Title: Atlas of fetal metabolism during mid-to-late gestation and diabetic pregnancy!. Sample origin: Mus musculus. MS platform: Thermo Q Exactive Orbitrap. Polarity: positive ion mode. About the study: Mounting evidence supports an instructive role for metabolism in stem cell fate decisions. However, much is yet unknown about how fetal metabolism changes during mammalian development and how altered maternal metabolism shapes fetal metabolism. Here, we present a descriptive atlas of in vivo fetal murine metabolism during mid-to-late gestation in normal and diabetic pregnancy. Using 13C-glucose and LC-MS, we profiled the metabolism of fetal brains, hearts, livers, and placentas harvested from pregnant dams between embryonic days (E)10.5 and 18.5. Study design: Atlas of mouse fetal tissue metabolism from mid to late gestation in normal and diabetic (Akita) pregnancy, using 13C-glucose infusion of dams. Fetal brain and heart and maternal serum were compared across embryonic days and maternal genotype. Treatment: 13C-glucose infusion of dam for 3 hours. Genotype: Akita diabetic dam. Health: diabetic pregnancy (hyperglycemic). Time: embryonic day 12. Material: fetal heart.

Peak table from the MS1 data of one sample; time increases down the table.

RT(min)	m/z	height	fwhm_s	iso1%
4.56	190.0820	5.2e4	29	-
4.56	342.2011	3.3e4	139	-
4.56	318.1302	2.5e4	32	-
4.56	115.0865	2.5e4	13	-
4.56	184.0603	2.0e4	39	-
4.61	85.0281	2.0e5	35	-
4.61	187.1073	1.8e5	32	-
4.61	132.0965	1.5e5	42	-
4.61	145.0491	9.6e4	32	-
4.61	132.1219	6.1e4	35	-
4.61	204.3542	4.8e4	35	-
4.61	122.0690	3.7e4	13	-
4.66	186.1120	1.7e5	35	-
4.66	370.2324	1.7e5	36	19
4.66	280.1379	1.1e5	32	-
4.66	146.0807	1.1e5	42	-
4.66	133.0988	8.9e4	48	-
4.66	286.1582	6.5e4	35	-
4.66	134.1083	5.0e4	36	-
4.66	675.2143	2.8e4	32	-
4.66	444.2690	2.3e4	19	-
4.66	83.0293	1.4e4	19	-
4.71	132.1185	2.1e5	23	-
4.71	132.1415	1.8e5	22	-
4.71	204.0947	1.7e5	32	-
4.71	204.0420	1.6e5	26	-
4.71	118.0505	1.6e5	16	-
4.71	204.1068	1.3e5	32	-
4.71	132.1058	1.3e5	39	-
4.71	164.0913	9.2e4	45	-
4.71	204.1440	9.0e4	19	-
4.71	150.1065	7.4e4	34	-
4.71	132.1084	6.6e4	29	-
4.71	514.3107	5.0e4	35	50
4.71	100.1114	5.0e4	29	-
4.71	150.0359	4.9e4	41	-
4.71	102.0906	4.4e4	35	-
4.71	205.0860	4.0e4	63	-
4.71	191.1024	3.5e4	19	-
4.71	141.1131	2.8e4	39	-
4.71	75.1335	2.7e4	25	-
4.71	491.2520	2.6e4	29	-
4.71	190.0899	2.4e4	38	-
4.77	132.0860	1.7e5	35	-
4.77	186.1597	1.1e5	19	-
4.77	217.1175	9.7e4	48	-
4.77	286.0959	8.2e4	19	-
4.77	321.2007	8.2e4	26	-
4.77	259.1028	5.8e4	35	-
4.77	202.1182	5.2e4	29	-
4.77	211.0682	5.0e4	25	-
4.77	320.1806	4.0e4	19	-
4.77	262.1277	3.8e4	44	-
4.77	203.8894	2.8e4	39	-
4.77	282.1442	2.5e4	64	-
4.77	171.1375	2.3e4	51	-
4.77	85.0249	1.5e4	22	-
4.82	118.0683	2.2e5	16	-
4.82	118.0802	2.0e5	25	-
4.82	118.0948	1.9e5	16	-
4.82	392.1470	1.5e5	35	-
4.82	150.0381	1.4e5	25	-
4.82	204.0799	1.3e5	19	-
4.82	291.0688	1.3e5	19	-
4.82	445.1633	1.2e5	67	-
4.82	118.0766	1.1e5	31	-
4.82	167.0908	5.8e4	25	-
4.82	733.2523	5.7e4	28	-
4.82	140.0338	5.5e4	44	-
4.82	113.0540	4.2e4	25	-
4.82	414.1290	4.1e4	32	-
4.82	132.0800	4.0e4	41	-
4.82	340.2947	3.7e4	26	-
4.82	400.1816	2.9e4	16	-
4.82	191.1636	2.0e4	44	-
4.88	189.0865	2.4e5	32	-
4.88	765.2255	2.1e5	25	48
4.88	104.0530	2.0e5	25	-
4.88	248.1351	6.3e4	28	-
4.88	248.1920	6.1e4	28	-
4.88	151.0548	5.5e4	25	-
4.88	127.0726	5.2e4	38	-
4.88	897.4445	4.6e4	82	-
4.88	141.0291	4.4e4	41	-
4.88	388.1885	3.8e4	28	-
4.88	132.1427	3.7e4	25	-
4.88	745.2731	2.7e4	35	-
4.88	191.0931	2.1e4	13	-
4.93	235.1644	2.1e5	25	-
4.93	227.0783	1.8e5	16	-
4.93	151.0575	1.1e5	28	-
4.93	243.0523	8.2e4	13	-
4.93	176.1389	5.8e4	31	-
4.93	307.0427	5.2e4	22	-
4.93	674.2115	5.2e4	38	-
4.93	201.1955	4.7e4	19	-
4.93	372.1496	2.9e4	25	-
4.93	827.2624	2.8e4	48	-
4.98	154.0718	1.3e5	38	-
4.98	409.1853	1.3e5	16	-
4.98	176.1277	1.2e5	38	-
4.98	201.0865	1.2e5	34	-
4.98	150.0765	1.0e5	16	-
4.98	136.0422	7.3e4	25	-
4.98	820.2630	6.8e4	22	58
4.98	248.1378	6.1e4	19	-
4.98	173.1280	5.8e4	61	-
4.98	118.1096	4.6e4	31	-
4.98	248.1885	4.3e4	28	-
4.98	102.0551	3.8e4	44	-
4.98	106.0499	3.5e4	28	-
4.98	375.2012	3.3e4	22	-
4.98	227.0631	2.9e4	22	-
4.98	763.2279	2.8e4	28	-
4.98	159.0760	2.2e4	95	-
5.03	269.0871	2.2e5	34	17
5.03	118.1044	1.2e5	18	-
5.03	146.0596	1.1e5	28	-
5.03	473.1762	7.8e4	22	-
5.03	119.0160	7.4e4	25	-
5.03	248.1068	5.5e4	38	-
5.03	117.9836	5.5e4	35	-
5.03	159.0912	5.2e4	31	-
5.03	227.1131	3.9e4	41	-
5.03	456.1019	3.7e4	28	-
5.03	658.2036	3.2e4	95	-
5.03	288.1907	3.1e4	28	-
5.03	230.1491	3.1e4	19	-
5.03	249.1457	2.9e4	28	-
5.03	206.0663	2.6e4	158	-
5.03	420.1961	2.3e4	44	-
5.08	132.0653	1.1e5	31	-
5.08	144.0804	6.9e4	25	-
5.08	170.0596	3.8e4	25	-
5.08	134.1218	3.6e4	34	-
5.08	221.0914	3.3e4	28	-
5.08	406.1805	3.3e4	47	-
5.08	645.2073	2.6e4	31	-
5.08	467.0414	2.4e4	34	-
5.08	372.2417	2.2e4	25	-
5.08	151.1113	2.1e4	53	-
5.08	174.1483	2.1e4	34	-
5.08	304.2470	1.9e4	25	-
5.08	167.0447	1.9e4	31	-
5.13	118.1207	2.4e5	25	-
5.13	118.0529	2.2e5	12	-
5.13	213.1226	1.7e5	79	13
5.13	118.0785	1.6e5	38	-
5.13	205.0814	1.1e5	25	-
5.13	114.0549	9.5e4	31	-
5.13	656.1459	6.3e4	34	-
5.13	134.1354	5.0e4	15	-
5.13	251.1954	4.7e4	15	-
5.13	184.0711	4.3e4	25	-
5.13	212.1380	4.3e4	63	-
5.13	310.1484	2.4e4	18	-
5.13	401.2464	2.4e4	43	-
5.13	129.0657	2.3e4	43	-
5.13	836.2046	2.3e4	22	-
5.13	638.3347	2.0e4	60	-
5.18	445.0594	1.2e5	34	-
5.18	261.1435	1.1e5	34	-
5.18	212.1760	8.1e4	41	-
5.18	160.0600	7.1e4	28	-
5.18	261.0837	6.1e4	22	-
5.18	111.0553	5.3e4	222	-
5.18	212.0533	5.2e4	22	-
5.18	390.1315	4.9e4	25	-
5.18	134.1583	4.3e4	19	-
5.18	201.1279	4.2e4	16	-
5.18	301.0103	4.2e4	34	-
5.18	431.0634	3.1e4	22	-
5.18	854.1745	3.0e4	25	-
5.18	191.1103	3.0e4	164	-
5.18	168.0684	2.9e4	53	-
5.18	512.0973	2.6e4	31	-
5.18	543.2327	2.4e4	15	-
5.18	382.0915	2.1e4	19	-
5.18	149.1169	1.9e4	31	-
5.18	232.1172	1.9e4	25	-
5.18	201.0709	1.4e4	18	-
5.24	371.1564	2.0e5	25	13
5.24	645.1043	1.3e5	25	-
5.24	239.0073	1.2e5	28	-
5.24	194.0477	1.1e5	34	-
5.24	232.0937	7.8e4	19	-
5.24	623.1239	7.6e4	19	-
5.24	119.0702	7.1e4	25	-
5.24	412.1384	6.6e4	25	-
5.24	295.1278	6.4e4	28	-
5.24	212.0756	6.3e4	43	-
5.24	134.0999	6.3e4	28	-
5.24	634.1653	5.0e4	22	-
5.24	147.0760	5.0e4	34	-
5.24	450.0945	4.2e4	28	-
5.24	439.0519	4.1e4	19	-
5.24	409.0817	3.5e4	13	-
5.24	814.2231	3.4e4	25	-
5.24	418.1625	3.3e4	28	-
5.24	82.9890	3.3e4	19	-
